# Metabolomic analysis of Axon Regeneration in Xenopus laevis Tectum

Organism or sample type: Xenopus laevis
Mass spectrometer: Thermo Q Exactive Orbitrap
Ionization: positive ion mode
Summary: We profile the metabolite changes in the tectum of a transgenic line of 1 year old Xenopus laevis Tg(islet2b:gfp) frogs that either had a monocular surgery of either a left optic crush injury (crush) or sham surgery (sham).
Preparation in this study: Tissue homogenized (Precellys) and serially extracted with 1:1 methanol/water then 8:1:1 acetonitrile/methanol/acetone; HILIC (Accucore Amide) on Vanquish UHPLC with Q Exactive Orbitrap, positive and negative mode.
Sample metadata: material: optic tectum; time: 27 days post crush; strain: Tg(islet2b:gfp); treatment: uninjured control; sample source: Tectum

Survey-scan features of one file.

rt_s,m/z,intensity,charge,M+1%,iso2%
62,139.1226,5.9e5,-,-,-
62,597.3378,5.8e5,1,37,-
62,270.2782,5.8e5,-,-,-
62,314.3042,5.8e5,-,-,-
62,342.1006,5.8e5,-,-,-
62,519.3276,5.7e5,-,-,-
62,449.2858,5.6e5,-,-,-
62,431.2454,5.5e5,-,-,-
62,509.2858,5.5e5,-,-,-
62,81.0451,5.4e5,-,-,-
62,591.3849,5.4e5,-,-,-
62,459.3066,5.3e5,-,-,-
62,146.0185,5.2e5,-,-,-
62,421.2310,5.2e5,-,-,-
62,537.3379,5.0e5,1,37,-
62,453.2080,4.9e5,-,-,-
62,473.2629,4.8e5,-,-,-
62,434.3110,4.8e5,-,-,-
62,326.3769,4.8e5,1,27,-
62,457.2755,4.8e5,-,-,-
62,483.2468,4.7e5,-,-,-
62,357.2599,4.6e5,-,-,-
62,195.1221,4.6e5,-,-,-
62,212.1486,4.6e5,-,-,-
62,141.1382,4.5e5,-,-,-
62,543.2467,4.5e5,-,-,-
62,641.3640,4.5e5,-,-,-
62,277.1131,4.5e5,-,-,-
62,331.2079,4.4e5,-,-,-
62,251.1845,4.4e5,-,-,-
62,527.2728,4.4e5,1,37,-
62,563.3539,4.3e5,-,-,-
62,164.0397,4.3e5,-,-,-
62,146.9799,4.2e5,-,-,-
62,635.4109,4.1e5,-,-,-
62,301.0742,4.0e5,-,-,-
62,330.3144,4.0e5,-,-,-
62,461.2856,4.0e5,-,-,-
62,158.1535,3.9e5,-,-,-
62,233.0778,3.9e5,-,-,-
62,475.3016,3.9e5,-,-,-
62,489.3171,3.8e5,-,-,-
62,313.3200,3.8e5,-,-,-
62,721.5045,3.7e5,-,-,-
62,155.1440,3.7e5,-,-,-
62,111.0917,3.6e5,-,-,-
62,581.3640,3.6e5,1,32,-
62,208.1173,3.6e5,-,-,-
62,289.1401,3.5e5,-,-,-
62,242.2834,3.5e5,-,-,-
62,505.3118,3.5e5,-,-,-
62,549.3381,3.4e5,-,-,-
62,132.1016,3.4e5,-,-,-
62,228.2315,3.3e5,-,-,-
62,221.0736,3.3e5,-,-,-
62,116.1069,3.3e5,-,-,-
62,121.9743,3.2e5,-,-,-
62,547.3797,3.2e5,1,36,-
62,231.1266,3.2e5,-,-,-
62,172.1691,3.2e5,-,-,-
62,395.3546,3.1e5,-,-,-
62,202.1795,3.0e5,-,-,-
62,350.3252,3.0e5,-,-,-
62,685.4330,3.0e5,-,-,-
62,100.1122,3.0e5,-,-,-
62,186.1847,3.0e5,-,-,-
62,118.1226,3.0e5,-,-,-
62,302.2832,2.9e5,-,-,-
62,204.0585,2.9e5,-,-,-
62,153.1382,2.9e5,-,-,-
62,355.2807,2.9e5,-,-,-
62,729.4163,2.9e5,-,-,-
62,589.2698,2.8e5,-,-,-
62,368.4238,2.8e5,-,-,-
62,366.2909,2.8e5,-,-,-
62,206.0759,2.8e5,-,-,-
62,405.2596,2.7e5,-,-,-
62,387.2494,2.7e5,-,-,-
62,126.1275,2.7e5,-,-,-
62,795.5195,2.6e5,1,48,-
62,300.1235,2.6e5,-,-,-
62,213.1379,2.6e5,-,-,-
62,250.1179,2.6e5,-,-,-
62,408.3669,2.6e5,-,-,-
62,200.2003,2.6e5,-,-,-
62,119.1178,2.6e5,-,-,-
62,285.2891,2.6e5,-,-,-
62,374.3403,2.6e5,-,-,-
62,607.3796,2.5e5,-,-,-
62,479.3576,2.5e5,-,-,-
62,285.3270,2.4e5,-,-,-
62,338.2596,2.4e5,-,-,-
62,489.3595,2.4e5,-,-,-
62,91.0544,2.4e5,-,-,-
62,376.2576,2.4e5,-,-,-
62,258.2783,2.3e5,-,-,-
62,90.9769,2.3e5,-,-,-
62,547.2778,2.3e5,1,57,-
62,272.2937,2.3e5,-,-,-
62,400.3043,2.3e5,-,-,-
62,265.0785,2.3e5,-,-,-
62,239.1234,2.3e5,-,-,-
62,328.2317,2.3e5,-,-,-
62,224.1849,2.3e5,-,-,-
62,430.3204,2.2e5,-,-,-
62,371.0909,2.2e5,-,-,-
62,144.1379,2.2e5,-,-,-
62,270.3144,2.2e5,-,-,-
62,545.2441,2.2e5,-,-,-
62,679.4369,2.2e5,-,-,-
62,593.3640,2.1e5,-,-,-
62,763.3773,2.1e5,-,-,-
62,473.2496,2.1e5,-,-,-
62,326.2525,2.0e5,-,-,-
62,173.0780,2.0e5,-,-,-
62,669.4164,1.9e5,-,-,-
62,215.1248,1.9e5,-,-,-
62,240.9663,1.9e5,-,-,-
62,568.4402,1.9e5,-,-,-
62,197.0939,1.8e5,-,-,-
62,277.0819,1.8e5,-,-,-
62,703.3766,1.7e5,-,-,-
62,660.5847,1.7e5,-,-,-
62,71.0820,1.7e5,-,-,-
62,457.3482,1.6e5,-,-,-
62,573.4385,1.5e5,-,-,-
62,308.2421,1.5e5,-,-,-
62,130.1588,1.5e5,-,-,-
70,498.3985,1.9e6,1,29,-
70,81.0452,1.9e6,-,-,-
70,443.3330,1.8e6,1,11,13
70,532.3825,1.8e6,1,26,-
70,576.4087,1.8e6,1,33,-
70,394.3516,1.8e6,1,24,-
70,570.4559,1.7e6,1,30,-
70,867.5233,1.7e6,1,63,17
70,468.3882,1.7e6,1,23,-
70,106.0458,1.7e6,-,-,-
70,398.2403,1.7e6,1,17,-
70,566.3438,1.6e6,1,22,27
70,399.2495,1.6e6,1,24,-
70,410.3464,1.5e6,1,21,-
70,484.3828,1.5e6,1,24,-
70,424.3619,1.5e6,1,25,-
70,512.4143,1.5e6,1,27,-
70,488.3563,1.5e6,1,27,-
70,460.2678,1.4e6,1,34,-
70,620.4348,1.4e6,1,41,-
70,321.1301,1.4e6,-,-,-
70,123.0790,1.4e6,-,-,-
70,542.4245,1.4e6,1,30,-
70,610.3698,1.4e6,1,33,29
70,132.0030,1.3e6,-,-,-
70,318.2783,1.3e6,-,-,-
70,614.4820,1.3e6,1,31,-
70,415.3018,1.2e6,1,23,-
70,487.3590,1.2e6,-,-,-
70,440.3569,1.2e6,1,24,-
70,522.3178,1.2e6,1,25,32
70,476.3051,1.2e6,1,19,-
70,680.4784,1.2e6,1,40,-
70,556.4402,1.2e6,1,30,-
70,654.3959,1.1e6,1,30,24
70,396.3308,1.1e6,1,21,-
70,312.2887,1.1e6,-,-,-
70,597.3382,1.1e6,-,-,-
70,399.3069,1.1e6,-,-,-
70,528.4091,1.0e6,1,33,-
70,380.3358,1.0e6,1,18,-
70,459.3278,1.0e6,1,29,-
70,429.3175,1.0e6,1,21,-
70,664.4611,9.9e5,1,34,-
70,493.3121,9.7e5,1,34,-
70,314.3043,9.6e5,-,-,-
70,587.2730,9.3e5,1,27,44
70,348.3250,9.3e5,1,21,41
70,111.0918,9.2e5,-,-,-
70,146.0185,9.1e5,-,-,-
70,473.3435,9.0e5,1,25,-
70,478.2916,8.9e5,1,28,26
70,631.2992,8.7e5,-,-,-
70,444.3301,8.4e5,1,29,-
70,503.3330,8.4e5,1,28,-
70,586.4508,8.2e5,1,34,-
70,401.2862,8.1e5,-,-,-
70,352.3047,8.1e5,-,-,-
70,414.2140,8.1e5,-,-,-
70,445.3122,7.9e5,-,-,-
70,531.3854,7.8e5,-,-,-
70,600.4663,7.7e5,1,35,-
70,698.4220,7.6e5,1,37,35
70,547.3589,7.6e5,1,31,-
70,520.3313,7.5e5,-,-,-
70,69.0453,7.5e5,-,-,-
70,121.0162,7.4e5,-,-,-
70,641.3644,7.3e5,1,42,-
70,81.9883,7.2e5,-,-,-
70,324.1502,7.2e5,-,-,-
70,543.2470,7.1e5,-,-,-
70,537.3384,7.1e5,1,28,-
